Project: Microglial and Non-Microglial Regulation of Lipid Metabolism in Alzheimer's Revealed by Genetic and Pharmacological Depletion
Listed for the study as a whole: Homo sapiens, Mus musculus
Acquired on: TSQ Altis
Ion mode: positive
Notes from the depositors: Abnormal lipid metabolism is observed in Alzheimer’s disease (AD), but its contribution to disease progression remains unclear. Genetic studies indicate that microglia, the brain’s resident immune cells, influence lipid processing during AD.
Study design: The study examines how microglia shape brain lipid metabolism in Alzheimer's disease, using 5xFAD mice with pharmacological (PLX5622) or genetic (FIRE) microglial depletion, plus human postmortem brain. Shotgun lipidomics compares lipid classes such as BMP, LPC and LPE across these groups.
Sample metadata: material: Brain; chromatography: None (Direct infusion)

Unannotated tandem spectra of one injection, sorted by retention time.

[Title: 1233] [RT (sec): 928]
	[432.2043,999]
	[457.4315,286]
	[458.2738,674]
	[459.3348,160]
	[486.3107,671]
	[487.4584,280]
	[488.2398,741]
	[508.2665,246]
	[528.9241,148]
	[532.1411,695]
	[532.6713,241]
	[539.3348,157]
	[554.4663,155]
	[570.9478,224]
	[586.0397,285]
	[588.1866,282]
	[593.4193,225]
	[599.0833,174]

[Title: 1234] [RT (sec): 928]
	[408.8365,221]
	[414.5846,302]
	[432.1773,999]
	[433.1979,226]
	[448.2318,246]
	[458.2645,589]
	[460.2832,260]
	[467.7648,157]
	[472.9716,161]
	[474.4178,168]
	[486.2756,531]
	[487.2201,244]
	[488.2990,532]
	[489.5995,192]
	[495.1180,223]
	[508.2335,186]
	[532.3212,459]
	[580.3333,169]

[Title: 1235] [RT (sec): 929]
	[407.5006,146]
	[424.1733,139]
	[432.2235,343]
	[444.3575,440]
	[458.1931,585]
	[459.3027,178]
	[460.1782,165]
	[470.0472,130]
	[472.1856,310]
	[486.3664,301]
	[488.1320,388]
	[500.9186,247]
	[508.1902,318]
	[532.2830,999]
	[533.4636,165]
	[555.6873,266]
	[558.0000,184]
	[565.7501,279]

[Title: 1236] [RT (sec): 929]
	[402.4173,478]
	[409.4004,307]
	[411.8339,299]
	[416.0883,280]
	[432.2166,999]
	[444.1485,372]
	[458.2990,630]
	[460.2889,637]
	[470.2857,315]
	[487.3839,262]
	[488.3185,304]
	[500.2500,508]
	[508.3499,386]
	[514.4226,233]
	[532.1276,665]
	[536.4130,221]
	[573.6152,511]
	[581.6672,274]

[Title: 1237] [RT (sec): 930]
	[409.2449,641]
	[432.1851,999]
	[433.7508,251]
	[440.1877,257]
	[444.2310,616]
	[458.2296,366]
	[459.3961,237]
	[460.3123,653]
	[467.5838,223]
	[470.2599,220]
	[472.3107,312]
	[486.1523,572]
	[487.1139,344]
	[488.2563,459]
	[489.3675,507]
	[520.2796,307]
	[523.4167,188]
	[532.3273,267]

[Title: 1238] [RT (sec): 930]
	[426.2950,280]
	[432.1538,999]
	[454.9541,339]
	[456.5000,196]
	[458.2343,512]
	[459.3669,286]
	[460.0791,477]
	[463.5111,192]
	[486.3529,374]
	[487.5897,240]
	[488.2443,559]
	[508.4322,567]
	[526.5001,212]
	[532.4319,276]
	[533.3338,199]
	[534.3167,994]
	[561.0833,183]
	[564.6674,225]

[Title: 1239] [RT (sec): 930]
	[408.2476,614]
	[420.3333,377]
	[432.2881,652]
	[434.0967,817]
	[456.5000,306]
	[458.3974,729]
	[459.1707,961]
	[460.2470,444]
	[472.3364,843]
	[486.1315,588]
	[488.4060,999]
	[501.4514,599]
	[508.3949,324]
	[510.3031,683]
	[532.1416,337]
	[554.1671,330]
	[593.0028,513]
	[596.5833,272]

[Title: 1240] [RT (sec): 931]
	[409.0611,177]
	[432.1063,432]
	[458.2565,999]
	[460.1919,249]
	[472.2717,188]
	[474.2512,233]
	[476.5045,310]
	[486.3113,509]
	[487.2940,460]
	[488.2482,637]
	[489.2924,276]
	[501.7359,168]
	[504.3354,173]
	[508.3279,235]
	[514.3622,243]
	[532.3072,486]
	[551.5000,229]
	[594.8303,288]

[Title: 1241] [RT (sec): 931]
	[425.7992,180]
	[432.1241,999]
	[444.2893,310]
	[458.1300,279]
	[459.3419,559]
	[460.4477,422]
	[470.1468,567]
	[473.2365,283]
	[486.3770,461]
	[488.2112,819]
	[501.3356,165]
	[511.0005,182]
	[532.3300,624]
	[533.1828,473]
	[538.8396,180]
	[575.3035,249]
	[586.9167,247]
	[590.5005,310]

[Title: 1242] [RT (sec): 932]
	[408.8153,347]
	[432.1550,345]
	[444.1996,225]
	[458.1264,803]
	[460.3369,554]
	[461.3404,393]
	[472.3969,577]
	[486.2102,614]
	[488.2250,999]
	[500.9167,290]
	[502.3333,234]
	[510.5000,200]
	[514.2064,199]
	[532.1916,378]
	[534.3071,250]
	[552.4984,165]
	[595.9184,191]
	[598.0000,165]

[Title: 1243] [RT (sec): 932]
	[422.5082,162]
	[427.3369,212]
	[431.9226,178]
	[432.4253,250]
	[433.3182,139]
	[452.0833,137]
	[458.1469,999]
	[459.2503,367]
	[460.1172,202]
	[470.2892,212]
	[472.3253,421]
	[476.3333,163]
	[485.5039,135]
	[486.3064,257]
	[488.3043,627]
	[491.5062,157]
	[508.2827,268]
	[532.1562,229]

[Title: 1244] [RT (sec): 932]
	[418.9193,203]
	[432.1745,999]
	[445.8012,396]
	[458.1057,598]
	[460.3577,428]
	[466.0677,231]
	[470.3004,246]
	[472.0524,478]
	[486.2430,367]
	[487.0646,226]
	[488.4178,825]
	[489.3932,290]
	[509.3576,221]
	[521.8348,198]
	[532.2877,657]
	[533.0930,234]
	[536.5989,495]
	[584.7500,218]
